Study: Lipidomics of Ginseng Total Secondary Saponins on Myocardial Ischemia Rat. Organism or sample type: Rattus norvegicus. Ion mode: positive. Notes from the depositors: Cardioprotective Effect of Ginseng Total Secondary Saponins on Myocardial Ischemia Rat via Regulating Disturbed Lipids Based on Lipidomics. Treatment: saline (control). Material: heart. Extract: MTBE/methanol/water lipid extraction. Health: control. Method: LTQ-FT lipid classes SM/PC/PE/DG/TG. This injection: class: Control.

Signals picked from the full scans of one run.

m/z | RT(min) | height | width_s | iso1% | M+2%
442.192 | 21.93 | 1.5e3 | 8 | - | -
413.266 | 21.95 | 2.4e3 | 24 | - | -
703.500 | 22.02 | 1.7e3 | 12 | - | -
681.516 | 22.04 | 1.4e3 | 5 | - | -
425.214 | 22.25 | 5.4e3 | 29 | - | -
681.518 | 22.34 | 1.6e3 | 9 | - | -
718.470 | 22.54 | 2.8e3 | 18 | - | -
812.654 | 22.56 | 1.8e3 | 30 | - | -
815.491 | 22.69 | 2.0e3 | 48 | - | -
804.546 | 22.72 | 1.6e3 | 11 | - | -
703.500 | 22.97 | 2.0e3 | 16 | - | -
413.266 | 23.01 | 2.3e3 | 52 | - | -
442.192 | 23.01 | 2.0e3 | 21 | - | -
681.519 | 23.01 | 1.8e3 | 11 | - | -
819.516 | 23.03 | 1.9e3 | 56 | - | -
876.802 | 23.03 | 1.6e3 | 11 | - | -
812.653 | 23.32 | 2.3e3 | 12 | - | -
441.180 | 23.39 | 6.9e2 | 9 | - | -
681.518 | 23.43 | 1.5e3 | 5 | - | -
874.785 | 23.52 | 9.6e2 | 13 | - | -
815.490 | 23.57 | 1.4e3 | 24 | - | -
442.192 | 23.63 | 2.2e3 | 19 | - | -
